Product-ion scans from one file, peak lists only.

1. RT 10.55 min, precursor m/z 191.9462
(61.9879, 100.0)
(163.9515, 19.5)
(191.9464, 7.0)

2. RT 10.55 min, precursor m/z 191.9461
(102.9567, 3.5)
(112.9855, 91.1)
(115.9205, 10.2)
(116.9284, 33.4)
(117.9285, 4.0)
(123.9018, 7.7)
(129.9755, 9.1)
(132.8676, 26.3)
(134.8652, 25.7)
(136.8627, 7.7)
(146.9384, 4.0)
(146.9612, 8.4)
(146.9656, 46.0)
(154.9739, 4.4)
(160.8417, 9.1)
(162.8388, 8.0)
(164.9269, 8.6)
(174.9557, 100.0)
(180.9728, 5.5)
(187.8606, 10.5)
(189.8576, 6.6)
(191.9459, 25.1)

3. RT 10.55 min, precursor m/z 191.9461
(61.9880, 100.0)
(145.8624, 3.2)
(163.9514, 19.6)
(191.9463, 7.6)

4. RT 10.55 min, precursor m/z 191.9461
(61.9879, 100.0)
(163.9510, 18.6)
(191.9460, 7.0)

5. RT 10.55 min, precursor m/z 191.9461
(61.9880, 100.0)
(163.9514, 19.3)
(191.9463, 7.2)

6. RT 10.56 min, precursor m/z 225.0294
(101.9500, 66.1)
(119.9605, 31.9)
(137.9713, 27.5)
(160.9871, 100.0)
(178.9977, 38.0)
(201.9734, 58.6)

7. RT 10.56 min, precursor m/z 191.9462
(61.9879, 100.0)
(145.8624, 2.8)
(163.9514, 20.4)
(191.9464, 7.1)

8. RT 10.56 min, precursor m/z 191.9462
(61.9879, 100.0)
(163.9510, 18.0)
(191.9460, 7.4)

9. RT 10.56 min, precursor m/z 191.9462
(61.9880, 100.0)
(163.9513, 19.5)
(191.9462, 7.0)

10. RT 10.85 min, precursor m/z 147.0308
(124.0150, 100.0)
(142.0256, 12.8)

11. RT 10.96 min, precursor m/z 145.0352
(121.9662, 8.1)
(122.0192, 100.0)

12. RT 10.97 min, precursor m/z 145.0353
(121.9662, 12.3)
(122.0193, 100.0)

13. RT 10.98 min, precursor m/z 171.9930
(89.9399, 15.2)
(107.9504, 17.4)
(125.9610, 18.0)
(130.9665, 51.2)
(148.9771, 100.0)
(171.9930, 5.0)

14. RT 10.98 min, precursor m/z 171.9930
(89.9399, 16.6)
(107.9504, 18.3)
(125.9611, 18.4)
(130.9666, 51.0)
(148.9772, 100.0)
(171.9930, 6.2)

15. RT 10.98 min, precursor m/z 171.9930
(89.9399, 15.4)
(107.9504, 18.7)
(125.9610, 19.3)
(130.9665, 51.1)
(148.9771, 100.0)
(171.9930, 5.3)

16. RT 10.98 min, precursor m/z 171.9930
(89.9398, 16.5)
(107.9504, 19.3)
(125.9610, 19.0)
(130.9665, 51.8)
(148.9771, 100.0)
(171.9931, 6.5)

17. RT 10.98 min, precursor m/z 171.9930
(89.9399, 16.7)
(107.9504, 17.5)
(125.9610, 19.2)
(130.9665, 50.4)
(148.9771, 100.0)
(171.9930, 7.5)

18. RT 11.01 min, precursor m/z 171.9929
(89.9399, 16.9)
(107.9504, 18.0)
(125.9610, 19.1)
(130.9665, 52.0)
(148.9771, 100.0)
(171.9930, 5.9)

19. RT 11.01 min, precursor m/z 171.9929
(89.9398, 16.6)
(107.9504, 18.7)
(125.9610, 18.8)
(130.9665, 51.3)
(148.9770, 100.0)
(171.9930, 4.8)

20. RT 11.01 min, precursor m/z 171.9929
(89.9398, 16.0)
(107.9503, 16.7)
(125.9610, 18.6)
(130.9665, 35.1)
(148.9771, 100.0)
(171.9931, 6.2)

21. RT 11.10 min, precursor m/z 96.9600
(91.0035, 100.0)
(96.9600, 97.5)

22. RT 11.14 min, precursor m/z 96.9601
(79.9572, 3.9)
(96.9602, 100.0)

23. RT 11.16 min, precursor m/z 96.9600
(79.9571, 4.2)
(96.9601, 100.0)
